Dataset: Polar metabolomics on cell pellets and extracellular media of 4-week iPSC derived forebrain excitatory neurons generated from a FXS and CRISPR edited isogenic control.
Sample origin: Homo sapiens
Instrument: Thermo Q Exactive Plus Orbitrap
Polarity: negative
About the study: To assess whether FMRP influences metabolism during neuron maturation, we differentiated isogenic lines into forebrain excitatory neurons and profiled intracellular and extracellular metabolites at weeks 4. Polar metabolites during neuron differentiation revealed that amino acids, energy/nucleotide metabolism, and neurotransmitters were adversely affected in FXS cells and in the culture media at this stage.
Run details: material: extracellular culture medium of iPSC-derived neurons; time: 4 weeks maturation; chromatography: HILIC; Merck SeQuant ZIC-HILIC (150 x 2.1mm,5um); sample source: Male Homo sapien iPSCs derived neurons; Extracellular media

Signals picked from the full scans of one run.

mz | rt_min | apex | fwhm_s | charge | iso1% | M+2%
138.030 | 10.92 | 1.2e5 | 6 | - | - | -
184.062 | 10.92 | 1.2e5 | 4 | - | - | -
164.046 | 10.92 | 1.2e5 | 6 | - | - | -
158.046 | 10.92 | 1.1e5 | 6 | - | - | -
372.971 | 10.95 | 6.4e5 | 5 | 1 | 14 | 5
371.975 | 10.95 | 2.1e5 | 4 | - | - | -
216.918 | 10.95 | 1.6e5 | 10 | - | - | -
96.968 | 11.02 | 9.9e5 | 31 | - | - | -
174.946 | 11.04 | 1.2e5 | 77 | - | - | -
78.958 | 11.07 | 4.7e5 | 29 | - | - | -
175.024 | 11.07 | 1.6e5 | 13 | - | - | -
136.051 | 11.12 | 4.0e5 | 7 | - | - | -
131.035 | 11.12 | 3.9e5 | 4 | - | - | -
193.035 | 11.12 | 2.5e5 | 97 | - | - | -
187.062 | 11.12 | 1.8e5 | 35 | - | - | -
116.024 | 11.12 | 1.2e5 | 33 | - | - | -
95.979 | 11.19 | 2.8e5 | 86 | - | - | -
131.035 | 11.19 | 2.2e5 | 6 | - | - | -
90.970 | 11.19 | 2.0e5 | 61 | - | - | -
216.928 | 11.24 | 1.1e5 | 47 | - | - | -
158.943 | 11.26 | 1.6e5 | 89 | - | - | -
76.969 | 11.33 | 5.7e5 | 39 | - | - | -
264.129 | 11.33 | 1.1e5 | 36 | - | - | -
131.035 | 11.38 | 2.8e5 | 6 | - | - | -
136.051 | 11.38 | 2.5e5 | 7 | - | - | -
93.008 | 11.38 | 1.7e5 | 25 | - | - | -
74.023 | 11.41 | 3.7e5 | 77 | - | - | -
263.125 | 11.45 | 9.4e5 | 45 | - | - | -
91.039 | 11.48 | 2.9e5 | 89 | - | - | -
285.155 | 11.50 | 1.6e5 | 15 | 1 | 14 | -
131.035 | 11.55 | 3.3e5 | 6 | - | - | -
83.024 | 11.58 | 9.5e5 | 20 | - | - | -
108.019 | 11.58 | 1.8e5 | 7 | - | - | -
78.958 | 11.60 | 3.5e5 | 9 | - | - | -
74.992 | 11.60 | 1.5e5 | 54 | - | - | -
78.958 | 11.72 | 3.6e5 | 9 | - | - | -
242.873 | 11.73 | 2.4e5 | 31 | - | - | -
238.870 | 11.75 | 4.5e5 | 33 | - | - | -
237.871 | 11.77 | 4.1e5 | 35 | - | - | -
239.871 | 11.77 | 2.6e5 | 31 | - | - | -
145.051 | 11.79 | 1.1e6 | 6 | - | - | -
91.029 | 11.79 | 7.8e5 | 12 | - | - | -
96.968 | 11.79 | 6.7e5 | 67 | - | - | -
122.035 | 11.79 | 6.4e5 | 6 | - | - | -
131.035 | 11.79 | 6.3e5 | 6 | - | - | -
240.871 | 11.79 | 6.2e5 | 35 | - | - | -
148.051 | 11.79 | 6.0e5 | 6 | - | - | -
76.969 | 11.79 | 5.3e5 | 15 | - | - | -
134.035 | 11.79 | 5.2e5 | 6 | - | - | -
136.051 | 11.79 | 5.2e5 | 6 | - | - | -
92.024 | 11.79 | 5.0e5 | 6 | - | - | -
121.051 | 11.79 | 4.4e5 | 6 | - | - | -
121.040 | 11.79 | 4.1e5 | 97 | - | - | -
157.051 | 11.79 | 3.9e5 | 6 | - | - | -
130.040 | 11.79 | 3.7e5 | 6 | - | - | -
234.872 | 11.79 | 3.7e5 | 33 | - | - | -
171.067 | 11.79 | 3.5e5 | 6 | - | - | -
133.051 | 11.79 | 3.4e5 | 6 | - | - | -
107.024 | 11.79 | 3.2e5 | 6 | - | - | -
150.066 | 11.79 | 3.0e5 | 7 | - | - | -
175.062 | 11.79 | 3.0e5 | 6 | - | - | -
108.019 | 11.79 | 2.8e5 | 6 | - | - | -
186.078 | 11.79 | 2.6e5 | 6 | - | - | -
93.008 | 11.79 | 2.6e5 | 6 | - | - | -
236.870 | 11.79 | 2.5e5 | 31 | - | - | -
137.035 | 11.79 | 2.3e5 | 15 | - | - | -
189.078 | 11.79 | 2.1e5 | 6 | - | - | -
149.046 | 11.79 | 2.1e5 | 6 | - | - | -
160.051 | 11.79 | 2.0e5 | 6 | - | - | -
187.062 | 11.79 | 2.0e5 | 6 | - | - | -
202.073 | 11.79 | 1.8e5 | 6 | - | - | -
177.077 | 11.79 | 1.8e5 | 6 | - | - | -
172.062 | 11.79 | 1.7e5 | 6 | - | - | -
198.078 | 11.79 | 1.7e5 | 6 | - | - | -
119.024 | 11.79 | 1.6e5 | 6 | - | - | -
164.046 | 11.79 | 1.6e5 | 6 | - | - | -
144.056 | 11.79 | 1.6e5 | 6 | - | - | -
116.024 | 11.79 | 1.5e5 | 6 | - | - | -
146.035 | 11.79 | 1.5e5 | 6 | - | - | -
166.061 | 11.79 | 1.5e5 | 6 | - | - | -
173.046 | 11.79 | 1.5e5 | 6 | - | - | -
152.046 | 11.79 | 1.5e5 | 6 | - | - | -
150.030 | 11.79 | 1.5e5 | 6 | - | - | -
114.018 | 11.79 | 1.4e5 | 6 | - | - | -
184.062 | 11.79 | 1.3e5 | 6 | - | - | -
134.071 | 11.79 | 1.3e5 | 6 | - | - | -
123.019 | 11.79 | 1.3e5 | 6 | - | - | -
216.089 | 11.79 | 1.3e5 | 6 | - | - | -
138.030 | 11.79 | 1.2e5 | 6 | - | - | -
201.078 | 11.79 | 1.2e5 | 6 | - | - | -
178.062 | 11.79 | 1.2e5 | 6 | - | - | -
120.019 | 11.79 | 1.2e5 | 4 | - | - | -
190.073 | 11.79 | 1.2e5 | 6 | - | - | -
74.992 | 11.84 | 1.5e5 | 10 | - | - | -
91.029 | 11.96 | 3.8e5 | 9 | - | - | -
131.035 | 11.96 | 1.8e5 | 6 | - | - | -
87.044 | 12.08 | 3.1e5 | 9 | - | - | -
74.992 | 12.08 | 1.6e5 | 19 | - | - | -
95.979 | 12.11 | 2.7e5 | 10 | - | - | -
143.107 | 12.13 | 4.5e5 | 81 | - | - | -
